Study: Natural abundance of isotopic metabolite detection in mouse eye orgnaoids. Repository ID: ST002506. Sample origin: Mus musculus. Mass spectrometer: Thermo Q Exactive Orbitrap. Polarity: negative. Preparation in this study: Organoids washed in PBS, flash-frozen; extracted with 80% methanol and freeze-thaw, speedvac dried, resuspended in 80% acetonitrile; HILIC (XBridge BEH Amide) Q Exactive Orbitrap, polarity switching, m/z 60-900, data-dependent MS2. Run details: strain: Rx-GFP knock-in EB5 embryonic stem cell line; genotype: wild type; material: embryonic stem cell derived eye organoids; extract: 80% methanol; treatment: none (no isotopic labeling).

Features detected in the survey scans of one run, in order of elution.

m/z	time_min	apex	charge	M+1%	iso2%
108.9018	16.08	9.8e4	-	-	-
146.9829	16.08	7.5e4	-	-	-
110.8989	16.08	6.8e4	-	-	-
92.0261	16.08	6.0e4	-	-	-
96.9229	16.08	5.5e4	-	-	-
91.0312	16.11	5.3e5	-	-	-
123.0483	16.11	1.0e5	-	-	-
108.0457	16.11	3.4e4	-	-	-
130.1280	16.14	7.8e4	-	-	-
112.0541	16.14	6.7e4	-	-	-
88.0438	16.14	4.9e4	-	-	-
89.1132	16.17	2.9e5	-	-	-
89.0016	16.17	2.9e5	-	-	-
130.0831	16.17	1.4e5	-	-	-
89.0160	16.17	1.3e5	-	-	-
89.0365	16.17	1.0e5	-	-	-
141.0123	16.17	6.2e4	-	-	-
89.0124	16.17	5.1e4	-	-	-
187.0975	16.17	3.7e4	-	-	-
91.0311	16.19	5.1e5	-	-	-
252.9784	16.19	6.4e4	-	-	-
116.0390	16.19	6.1e4	-	-	-
89.0344	16.22	1.7e5	-	-	-
154.9473	16.22	6.4e4	-	-	-
114.0593	16.22	5.3e4	-	-	-
159.0665	16.22	4.0e4	-	-	-
196.9942	16.25	3.4e5	-	-	-
173.9574	16.25	7.7e4	-	-	-
141.0112	16.25	6.8e4	-	-	-
141.0617	16.25	3.8e4	-	-	-
135.9710	16.28	8.8e4	-	-	-
208.9344	16.28	8.5e4	-	-	-
232.9788	16.28	7.3e4	-	-	-
131.0844	16.28	6.9e4	-	-	-
232.9244	16.28	5.8e4	-	-	-
114.0516	16.28	4.5e4	-	-	-
151.0512	16.28	3.7e4	-	-	-
190.0179	16.28	3.4e4	-	-	-
89.0481	16.30	2.7e5	-	-	-
221.0305	16.30	1.5e5	-	-	-
130.0509	16.30	1.5e5	-	-	-
284.0301	16.30	7.1e4	-	-	-
194.9057	16.30	6.0e4	-	-	-
165.0193	16.30	4.4e4	-	-	-
89.0221	16.33	7.0e5	-	-	-
250.9813	16.33	1.7e5	-	-	-
116.0457	16.33	5.5e4	-	-	-
87.0205	16.33	3.7e4	-	-	-
106.0413	16.36	2.9e5	-	-	-
98.9677	16.36	5.7e4	-	-	-
210.9315	16.36	5.2e4	-	-	-
107.0254	16.36	4.8e4	-	-	-
89.0473	16.39	3.8e5	-	-	-
275.0182	16.39	3.8e4	-	-	-
88.0381	16.41	6.1e4	-	-	-
92.0317	16.44	8.9e4	-	-	-
89.0021	16.47	4.3e5	-	-	-
89.0489	16.47	1.2e5	-	-	-
112.0232	16.47	4.0e4	-	-	-
270.0467	16.52	4.1e4	-	-	-
127.0012	16.55	4.3e4	-	-	-
89.0438	16.58	3.3e5	-	-	-
130.0827	16.58	1.6e5	-	-	-
130.0505	16.58	1.4e5	-	-	-
142.0409	16.58	3.5e4	-	-	-
74.0248	16.61	7.3e5	-	-	-
92.0260	16.61	6.7e4	-	-	-
96.0099	16.63	6.5e4	-	-	-
116.0389	16.63	5.2e4	-	-	-
201.0359	16.63	4.0e4	-	-	-
107.0254	16.63	3.6e4	-	-	-
89.0480	16.66	3.4e5	-	-	-
271.0811	16.66	1.5e5	-	-	-
397.1194	16.66	8.0e4	-	-	-
174.9924	16.66	3.4e4	-	-	-
337.1106	16.69	9.2e4	-	-	-
256.1106	16.72	8.5e4	-	-	-
74.0248	16.74	7.7e5	-	-	-
94.9257	16.74	1.5e5	-	-	-
89.0039	16.74	1.2e5	-	-	-
195.0867	16.77	4.7e4	-	-	-
103.0228	16.80	6.3e4	-	-	-
451.2014	16.80	4.6e4	-	-	-
127.0698	16.80	3.8e4	-	-	-
159.1026	16.80	3.8e4	-	-	-
145.0914	16.83	1.4e5	-	-	-
114.0597	16.83	6.2e4	-	-	-
130.0823	16.85	2.0e5	-	-	-
173.0419	16.85	5.8e4	-	-	-
147.0451	16.85	3.5e4	-	-	-
176.0716	16.85	3.5e4	-	-	-
147.0395	16.85	3.5e4	-	-	-
174.1019	16.88	3.0e5	-	-	-
89.0341	16.88	1.7e5	-	-	-
89.0155	16.88	1.1e5	-	-	-
231.0629	16.88	7.0e4	-	-	-
173.0937	16.88	7.0e4	-	-	-
116.0456	16.88	5.2e4	-	-	-
136.9911	16.88	4.2e4	-	-	-
543.3093	16.88	4.0e4	-	-	-
130.1041	16.88	3.5e4	-	-	-
156.0777	16.91	2.9e5	-	-	-
145.0920	16.91	2.4e5	-	-	-
132.0761	16.91	7.3e4	-	-	-
121.0327	16.91	4.1e4	-	-	-
145.0796	16.96	1.1e5	-	-	-
263.1356	16.96	8.8e4	-	-	-
89.0087	16.96	4.8e4	-	-	-
356.1708	16.96	4.6e4	-	-	-
383.1931	16.96	3.8e4	-	-	-
117.0778	16.96	3.5e4	-	-	-
89.1132	16.99	3.8e5	-	-	-
369.1982	16.99	2.3e5	-	-	-
173.0963	16.99	1.7e5	-	-	-
89.0188	16.99	1.4e5	-	-	-
116.0674	16.99	1.2e5	-	-	-
173.1650	16.99	7.9e4	-	-	-
209.0810	16.99	6.9e4	-	-	-
149.0647	16.99	6.6e4	-	-	-
129.0768	16.99	5.3e4	-	-	-
385.1723	16.99	4.6e4	-	-	-
131.0171	16.99	3.6e4	-	-	-
145.2821	17.02	1.4e5	-	-	-
173.3440	17.02	6.0e4	-	-	-
493.3215	17.02	5.6e4	-	-	-
121.0326	17.02	4.9e4	-	-	-
307.1510	17.02	4.0e4	-	-	-
106.0413	17.04	4.4e5	-	-	-
319.2101	17.04	1.1e5	-	-	-
113.0486	17.04	7.3e4	-	-	-
116.1059	17.04	5.5e4	-	-	-
88.0045	17.04	4.6e4	-	-	-
82.0413	17.04	4.0e4	-	-	-
127.0148	17.04	3.8e4	-	-	-
83.0253	17.07	8.9e5	-	-	-
74.0248	17.07	8.3e5	-	-	-
347.2162	17.07	6.2e5	1	13	-
68.0141	17.07	4.9e5	-	-	-
98.0256	17.07	4.4e5	-	-	-
315.1159	17.07	4.0e5	1	21	-
75.0088	17.07	3.7e5	-	-	-
109.0406	17.07	2.1e5	-	-	-
136.0516	17.07	1.9e5	-	-	-
95.0257	17.07	1.5e5	-	-	-
97.0416	17.07	1.3e5	-	-	-
107.0253	17.07	1.2e5	-	-	-
228.1046	17.07	1.2e5	-	-	-
82.0301	17.07	1.1e5	-	-	-
92.0261	17.07	1.0e5	-	-	-
110.0359	17.07	9.0e4	-	-	-
124.0515	17.07	8.5e4	-	-	-
134.0361	17.07	8.1e4	-	-	-
84.0094	17.07	7.9e4	-	-	-
99.0209	17.07	6.3e4	-	-	-
328.1643	17.07	6.0e4	-	-	-
72.9932	17.07	5.6e4	-	-	-
203.0568	17.07	5.2e4	-	-	-
407.2376	17.07	5.0e4	-	-	-
152.0464	17.07	4.9e4	-	-	-
100.0050	17.07	4.8e4	-	-	-
342.1957	17.07	4.4e4	-	-	-
130.0413	17.07	4.4e4	-	-	-
120.0202	17.07	4.1e4	-	-	-
100.0413	17.07	4.0e4	-	-	-
269.2120	17.07	3.9e4	-	-	-
183.0695	17.07	3.6e4	-	-	-
401.2006	17.10	2.0e5	-	-	-
521.3274	17.10	1.8e5	-	-	-
130.0937	17.10	1.6e5	-	-	-
241.0860	17.10	1.1e5	-	-	-
429.2070	17.10	6.9e4	-	-	-
69.0094	17.10	5.6e4	-	-	-
257.1125	17.10	4.2e4	-	-	-
132.0301	17.12	5.7e4	-	-	-
146.0458	17.12	4.6e4	-	-	-
60.9929	17.12	3.7e4	-	-	-
76.0397	17.15	9.1e5	-	-	-
145.1030	17.15	4.8e5	-	-	-
145.1464	17.15	2.0e5	-	-	-
130.0827	17.15	1.9e5	-	-	-
173.1107	17.15	1.4e5	-	-	-
173.1143	17.15	7.1e4	-	-	-
145.1171	17.15	7.0e4	-	-	-
317.1135	17.15	5.6e4	-	-	-
221.0665	17.15	3.9e4	-	-	-
304.1874	17.15	3.6e4	-	-	-
341.1921	17.18	2.8e5	-	-	-
243.0750	17.18	2.3e5	-	-	-
331.1818	17.18	2.0e5	-	-	-
313.1855	17.18	1.6e5	-	-	-
130.1277	17.18	9.0e4	-	-	-
357.1661	17.18	7.9e4	-	-	-
185.0907	17.18	6.7e4	-	-	-
99.0936	17.18	6.3e4	-	-	-
522.3307	17.18	4.3e4	-	-	-
329.1598	17.18	4.0e4	-	-	-
89.0016	17.21	3.2e5	-	-	-
145.1445	17.21	2.5e5	-	-	-
145.0498	17.21	1.8e5	-	-	-
85.0299	17.21	7.6e4	-	-	-
309.1043	17.21	5.3e4	-	-	-
110.8990	17.21	4.6e4	-	-	-
114.0599	17.21	4.6e4	-	-	-
515.2904	17.21	4.4e4	-	-	-
121.0327	17.21	4.4e4	-	-	-
455.1976	17.23	5.2e4	-	-	-
74.0248	17.26	7.4e5	-	-	-
130.0822	17.26	2.0e5	-	-	-
145.1076	17.26	1.3e5	-	-	-
487.2848	17.26	6.8e4	-	-	-
88.0441	17.26	5.0e4	-	-	-
423.1951	17.26	4.4e4	-	-	-
303.0872	17.26	3.7e4	-	-	-
89.0024	17.29	4.4e5	-	-	-
145.0512	17.29	2.3e5	-	-	-
89.0486	17.29	1.1e5	-	-	-
122.0359	17.29	7.8e4	-	-	-
97.0779	17.29	6.0e4	-	-	-
483.2036	17.29	5.3e4	-	-	-
86.0251	17.29	4.7e4	-	-	-
145.0933	17.31	4.6e5	-	-	-
144.9133	17.31	1.1e5	-	-	-
148.0516	17.31	6.6e4	-	-	-
117.0678	17.31	4.1e4	-	-	-
253.2172	17.31	4.1e4	-	-	-
142.0410	17.31	3.6e4	-	-	-
373.1945	17.34	2.0e5	-	-	-
319.0635	17.34	1.4e5	-	-	-
145.0799	17.34	9.5e4	-	-	-
177.1251	17.34	5.6e4	-	-	-
157.0987	17.34	5.2e4	-	-	-
179.0937	17.34	4.6e4	-	-	-
256.2362	17.34	4.0e4	-	-	-
75.0282	17.34	3.5e4	-	-	-
144.9160	17.37	7.0e4	-	-	-
145.1185	17.37	6.4e4	-	-	-
385.0872	17.37	3.8e4	-	-	-
61.0204	17.40	6.5e5	-	-	-
94.9257	17.40	1.7e5	-	-	-
369.1131	17.40	1.2e5	-	-	-
108.9019	17.40	1.2e5	-	-	-
145.0618	17.40	7.5e4	-	-	-
87.0205	17.40	6.0e4	-	-	-
201.0156	17.40	5.3e4	-	-	-
130.0952	17.40	5.1e4	-	-	-
161.0743	17.40	4.1e4	-	-	-
170.1119	17.40	3.9e4	-	-	-
287.1097	17.42	8.4e5	1	19	-
131.0713	17.42	3.1e5	-	-	-
116.0628	17.42	1.6e5	-	-	-
116.0673	17.42	1.2e5	-	-	-
145.0871	17.42	6.0e4	-	-	-
374.1968	17.42	5.8e4	-	-	-
157.0804	17.42	5.0e4	-	-	-
112.0476	17.42	4.4e4	-	-	-
87.0455	17.42	3.8e4	-	-	-
171.1026	17.42	3.7e4	-	-	-
89.0277	17.45	6.7e5	-	-	-
172.0802	17.45	3.6e4	-	-	-
89.0021	17.48	4.4e5	-	-	-
89.1133	17.48	2.9e5	-	-	-
145.0518	17.48	2.0e5	-	-	-
89.0153	17.51	1.9e5	-	-	-
130.0510	17.51	1.7e5	-	-	-
116.0676	17.51	1.1e5	-	-	-
119.0250	17.51	6.1e4	-	-	-
161.0931	17.51	5.8e4	-	-	-
402.2030	17.51	4.8e4	-	-	-
375.1918	17.51	4.6e4	-	-	-
317.1213	17.51	4.4e4	-	-	-
83.0253	17.53	6.1e5	-	-	-
68.0141	17.53	3.5e5	-	-	-
106.0412	17.53	3.3e5	-	-	-
98.0256	17.53	3.0e5	-	-	-
75.0088	17.53	2.9e5	-	-	-
92.0262	17.53	8.6e4	-	-	-
102.0202	17.53	6.7e4	-	-	-
107.0253	17.53	6.1e4	-	-	-
72.9932	17.53	5.7e4	-	-	-
124.0515	17.53	5.3e4	-	-	-
145.1105	17.53	5.0e4	-	-	-
84.0095	17.53	4.7e4	-	-	-
99.0208	17.53	4.5e4	-	-	-
89.0474	17.56	4.0e5	-	-	-
145.0934	17.56	2.7e5	-	-	-
289.1072	17.56	1.4e5	-	-	-
130.1265	17.56	9.1e4	-	-	-
308.0723	17.56	4.1e4	-	-	-
184.0991	17.56	3.4e4	-	-	-
147.1049	17.59	6.4e4	-	-	-
126.0470	17.59	3.5e4	-	-	-
89.0023	17.62	3.9e5	-	-	-
92.9287	17.62	2.4e5	-	-	-
116.0457	17.64	6.0e4	-	-	-
114.0598	17.64	4.9e4	-	-	-
219.0978	17.64	3.5e4	-	-	-
104.0307	17.67	6.2e4	-	-	-
361.1106	17.67	5.0e4	-	-	-
88.9367	17.70	2.1e5	-	-	-
187.0976	17.70	3.7e4	-	-	-
74.0248	17.73	7.6e5	1	3	-
117.0192	17.73	2.8e5	-	-	-
145.1462	17.73	9.1e4	-	-	-
117.0685	17.73	5.5e4	-	-	-
108.0570	17.73	4.4e4	-	-	-
370.1154	17.73	3.9e4	-	-	-
89.0028	17.75	3.9e5	-	-	-
123.0483	17.75	1.1e5	-	-	-
94.0304	17.75	5.4e4	-	-	-
157.0873	17.75	3.9e4	-	-	-
108.0457	17.75	3.8e4	-	-	-
285.1820	17.75	3.6e4	-	-	-
89.1132	17.78	3.5e5	-	-	-
88.9359	17.81	2.1e5	-	-	-
89.0337	17.81	6.6e4	-	-	-
130.0822	17.83	2.0e5	-	-	-
89.0328	17.83	1.2e5	-	-	-
92.0590	17.83	6.7e4	-	-	-
114.0600	17.86	4.7e4	-	-	-
157.0355	17.86	3.9e4	-	-	-
237.9928	17.89	4.4e4	-	-	-
61.0204	17.92	6.7e5	-	-	-
89.0483	17.92	2.6e5	-	-	-
116.0675	17.92	1.3e5	-	-	-
141.0112	17.92	3.7e4	-	-	-
88.0192	17.92	3.7e4	-	-	-
127.0697	17.92	3.6e4	-	-	-
74.0248	17.97	8.2e5	-	-	-
89.0474	17.97	4.3e5	-	-	-
89.0152	18.00	1.5e5	-	-	-
221.0306	18.00	1.2e5	-	-	-
116.0455	18.00	5.3e4	-	-	-
89.0029	18.03	4.4e5	-	-	-
130.0828	18.03	2.0e5	-	-	-
130.0701	18.03	4.5e4	-	-	-
429.1219	18.03	4.4e4	-	-	-
176.0716	18.03	3.5e4	-	-	-
89.0219	18.05	8.0e5	-	-	-
65.0144	18.05	3.9e5	-	-	-
89.0471	18.08	4.9e5	-	-	-
106.0413	18.08	2.6e5	-	-	-
89.0156	18.08	1.5e5	-	-	-
238.9894	18.08	5.1e4	-	-	-
130.0955	18.08	4.1e4	-	-	-
105.0097	18.08	4.0e4	-	-	-
89.0340	18.11	1.2e5	-	-	-
198.9912	18.11	3.6e4	-	-	-
60.0198	18.11	3.5e4	-	-	-
201.0157	18.14	6.6e4	-	-	-
114.0517	18.14	4.6e4	-	-	-
89.0344	18.16	1.9e5	-	-	-
201.0353	18.16	6.0e4	-	-	-
74.0248	18.19	8.2e5	-	-	-
89.0041	18.19	6.6e4	-	-	-
115.0519	18.19	6.5e4	-	-	-
151.0512	18.19	3.9e4	-	-	-
253.2172	18.19	3.7e4	-	-	-
112.0475	18.19	3.5e4	-	-	-
343.0373	18.22	3.5e5	1	31	-
221.0528	18.22	1.4e5	-	-	-
129.0767	18.22	4.6e4	-	-	-
379.0043	18.22	4.2e4	-	-	-
87.0205	18.22	4.0e4	-	-	-
130.0825	18.27	1.9e5	-	-	-
136.9911	18.27	4.2e4	-	-	-
169.0977	18.27	3.4e4	-	-	-
89.0463	18.30	4.3e5	-	-	-
89.0155	18.30	1.8e5	-	-	-
116.0674	18.30	1.3e5	-	-	-
116.0770	18.30	1.0e5	-	-	-
156.9983	18.30	3.7e4	-	-	-
127.0148	18.30	3.4e4	-	-	-
116.0456	18.33	5.9e4	-	-	-
114.0600	18.36	5.2e4	-	-	-
116.0629	18.38	1.9e5	-	-	-
176.9810	18.38	9.7e4	-	-	-
284.0301	18.38	7.2e4	-	-	-
121.0327	18.38	3.7e4	-	-	-
130.0823	18.41	2.1e5	-	-	-
149.0607	18.41	4.5e4	-	-	-
78.9593	18.41	3.8e4	-	-	-
210.1077	18.41	3.5e4	-	-	-
74.0248	18.44	8.3e5	-	-	-
90.0193	18.44	4.2e5	-	-	-
285.0260	18.44	8.8e4	-	-	-
76.0397	18.46	7.6e5	-	-	-
89.0475	18.46	5.6e5	-	-	-
283.0284	18.46	4.1e5	-	-	-
89.0007	18.46	1.0e5	-	-	-
130.1282	18.46	7.2e4	-	-	-
116.1060	18.46	5.1e4	-	-	-
365.0320	18.49	7.5e4	-	-	-
87.0205	18.49	4.5e4	-	-	-
89.0699	18.49	4.0e4	-	-	-
87.9539	18.49	3.6e4	-	-	-
89.0020	18.52	6.3e5	-	-	-
88.9360	18.52	2.8e5	-	-	-
89.0343	18.52	1.8e5	-	-	-
232.0370	18.52	5.1e4	-	-	-
116.0453	18.52	4.2e4	-	-	-
